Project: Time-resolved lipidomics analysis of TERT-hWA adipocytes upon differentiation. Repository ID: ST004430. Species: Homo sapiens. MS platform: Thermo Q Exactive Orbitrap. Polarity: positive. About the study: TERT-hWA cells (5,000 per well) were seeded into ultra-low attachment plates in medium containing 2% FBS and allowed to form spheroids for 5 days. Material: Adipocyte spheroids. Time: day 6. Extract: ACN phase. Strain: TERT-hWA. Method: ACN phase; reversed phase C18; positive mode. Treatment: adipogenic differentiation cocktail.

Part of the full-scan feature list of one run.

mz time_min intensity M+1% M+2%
315.1784 13.13 4.2e4 - -
943.7371 13.18 1.2e5 57 -
763.6047 13.18 9.1e4 - -
548.5486 13.18 8.5e4 - -
548.5397 13.18 7.7e4 - -
590.5531 13.18 6.7e4 - -
780.5914 13.18 5.6e4 - -
278.1315 13.18 4.6e4 - -
316.1754 13.18 4.0e4 - -
346.0319 13.18 3.8e4 - -
261.1311 13.18 3.7e4 - -
429.3192 13.18 3.6e4 - -
786.2536 13.22 1.1e5 71 -
785.6539 13.22 1.1e5 52 -
759.6382 13.22 6.8e4 - -
330.1701 13.22 5.2e4 - -
367.1733 13.22 4.5e4 - -
845.7997 13.22 4.3e4 - -
366.2641 13.22 4.3e4 - -
1032.7738 13.22 4.2e4 - -
355.2808 13.22 3.8e4 - -
536.8786 13.22 3.8e4 - -
406.3295 13.22 3.6e4 - -
456.2303 13.26 5.3e4 - -
389.3463 13.26 4.6e4 - -
344.0349 13.26 3.3e4 - -
754.5761 13.31 5.7e4 - -
462.1471 13.31 5.0e4 - -
286.2744 13.31 4.0e4 - -
326.2688 13.31 4.0e4 - -
489.8766 13.31 3.8e4 - -
279.1802 13.31 3.5e4 - -
316.2484 13.35 3.5e4 - -
277.1423 13.35 3.5e4 - -
626.2141 13.40 4.3e4 - -
260.1940 13.40 4.1e4 - -
799.6697 13.44 6.5e4 - -
596.6097 13.49 1.0e5 - -
327.3818 13.49 4.4e4 - -
283.1755 13.49 3.8e4 - -
652.6725 13.53 1.4e5 46 -
639.6597 13.53 6.3e4 - -
624.6415 13.53 5.7e4 - -
306.1914 13.53 4.8e4 - -
470.8125 13.57 4.3e4 - -
612.5570 13.62 1.0e5 - -
322.2227 13.62 5.0e4 - -
273.1389 13.62 4.8e4 - -
730.5750 13.66 1.2e5 52 -
415.1860 13.66 4.4e4 - -
309.2836 13.66 3.7e4 - -
635.8801 13.71 4.5e4 - -
470.2464 13.71 3.5e4 - -
591.4965 13.75 8.6e4 - -
702.5370 13.75 4.7e4 - -
305.2522 13.80 4.3e4 - -
604.7905 13.80 4.1e4 - -
431.2386 13.84 4.9e4 - -
274.1712 13.84 4.1e4 - -
420.9685 13.84 3.8e4 - -
563.8219 13.84 3.7e4 - -
255.1211 13.89 3.9e4 - -
285.2426 13.89 3.4e4 - -
513.3718 13.97 4.3e4 - -
536.8788 13.97 3.6e4 - -
256.1547 14.02 3.2e4 - -
316.1754 14.06 4.9e4 - -
326.2541 14.06 4.1e4 - -
797.6272 14.11 7.4e4 65 -
792.6718 14.11 5.6e4 - -
297.1685 14.15 3.9e4 - -
283.1755 14.15 3.9e4 - -
625.8503 14.20 3.6e4 - -
312.2527 14.24 4.1e4 - -
538.8003 14.28 4.2e4 - -
845.7995 14.28 4.1e4 - -
302.2330 14.28 3.4e4 - -
815.6917 14.33 6.6e4 - -
835.6674 14.33 4.5e4 - -
273.1389 14.38 4.1e4 - -
283.1904 14.38 3.9e4 - -
319.2846 14.38 3.9e4 - -
393.2877 14.42 4.9e4 - -
702.4133 14.42 4.6e4 - -
408.3108 14.42 3.7e4 - -
344.1857 14.46 4.0e4 - -
295.9426 14.46 3.8e4 - -
310.2009 14.46 3.7e4 - -
604.7904 14.51 4.0e4 - -
855.8288 14.51 4.0e4 - -
320.2434 14.51 3.9e4 - -
348.2021 14.51 3.6e4 - -
342.3005 14.60 4.6e4 - -
261.1311 14.60 4.2e4 - -
284.1860 14.60 4.2e4 - -
421.8890 14.60 3.9e4 - -
330.1702 14.60 3.6e4 - -
383.1688 14.64 4.2e4 - -
384.3475 14.64 3.9e4 - -
373.1394 14.64 3.8e4 - -
278.1316 14.69 4.1e4 - -
582.8630 14.69 4.0e4 - -
252.1808 14.69 3.6e4 - -
427.8471 14.73 3.9e4 - -
360.3110 14.73 3.6e4 - -
409.2720 14.78 5.1e4 - -
803.5440 14.78 3.8e4 - -
468.8906 14.87 4.8e4 - -
536.8786 14.87 4.0e4 - -
344.2069 14.87 3.3e4 - -
635.8800 14.91 4.8e4 - -
326.2688 14.91 4.5e4 - -
296.2435 14.96 4.1e4 - -
606.7876 14.96 3.9e4 - -
800.3058 15.00 8.3e4 - -
645.5435 15.05 7.8e4 - -
631.5543 15.05 7.2e4 - -
694.7193 15.05 7.1e4 - -
420.9685 15.05 3.6e4 - -
344.0350 15.09 4.6e4 - -
283.1754 15.14 4.1e4 - -
415.1858 15.18 3.7e4 - -
619.5277 15.23 7.9e4 - -
258.2067 15.23 5.0e4 - -
342.3005 15.23 4.1e4 - -
341.1945 15.23 3.6e4 - -
578.5425 15.27 4.1e4 - -
359.2542 15.27 3.9e4 - -
309.2836 15.31 4.7e4 - -
513.3715 15.31 4.6e4 - -
381.3411 15.31 4.2e4 - -
801.6858 15.36 5.4e4 - -
672.5263 15.36 3.8e4 - -
311.2206 15.36 3.5e4 - -
284.1860 15.58 4.2e4 - -
321.2057 15.67 4.2e4 - -
399.2001 15.67 4.1e4 - -
353.1574 15.67 3.5e4 - -
327.3818 15.71 4.2e4 - -
406.3294 15.71 3.7e4 - -
273.1389 15.71 3.7e4 - -
625.8500 15.76 3.4e4 - -
672.7782 15.80 3.8e4 - -
421.8890 15.80 3.5e4 - -
302.2329 15.85 3.9e4 - -
278.1315 15.85 3.5e4 - -
322.2227 15.89 4.7e4 - -
693.8368 15.98 3.8e4 - -
585.4776 15.98 3.5e4 - -
538.8005 16.03 4.1e4 - -
688.2009 16.03 3.6e4 - -
296.2435 16.07 4.2e4 - -
279.1802 16.07 3.8e4 - -
286.2743 16.12 4.8e4 - -
295.9427 16.12 4.3e4 - -
536.8788 16.12 4.2e4 - -
439.8723 16.12 4.1e4 - -
400.9032 16.16 5.2e4 - -
427.8471 16.16 4.9e4 - -
470.8126 16.16 4.8e4 - -
352.9836 16.16 4.7e4 - -
265.1050 16.16 4.1e4 - -
628.1941 16.16 4.0e4 - -
417.3775 16.21 3.6e4 - -
702.5369 16.25 4.7e4 - -
381.3411 16.25 4.3e4 - -
305.2520 16.25 4.3e4 - -
538.1645 16.34 4.0e4 - -
326.2542 16.34 4.0e4 - -
330.2640 16.38 4.1e4 - -
604.7907 16.38 4.0e4 - -
341.2668 16.38 3.5e4 - -
310.2006 16.43 3.9e4 - -
283.1754 16.52 4.5e4 - -
563.8220 16.52 4.0e4 - -
284.1860 16.52 3.6e4 - -
289.1776 16.52 3.5e4 - -
765.5786 16.56 3.9e4 - -
427.8469 16.56 3.9e4 - -
647.5593 16.60 7.5e4 - -
429.3193 16.60 4.6e4 - -
322.2954 16.60 4.3e4 - -
312.2526 16.60 4.2e4 - -
321.2056 16.60 3.5e4 - -
321.2404 16.65 3.7e4 - -
351.1781 16.70 4.3e4 - -
368.2922 16.70 3.5e4 - -
276.1808 16.74 5.0e4 - -
300.2537 16.74 4.4e4 - -
272.9413 16.74 4.3e4 - -
432.9189 16.74 3.9e4 - -
421.8888 16.78 4.6e4 - -
279.1802 16.78 4.1e4 - -
328.3213 16.78 3.6e4 - -
369.2976 16.78 3.4e4 - -
407.2804 16.78 3.3e4 - -
299.2583 16.87 5.5e4 - -
393.2879 16.87 5.0e4 - -
283.9732 16.87 3.5e4 - -
921.3134 16.92 1.1e5 76 -
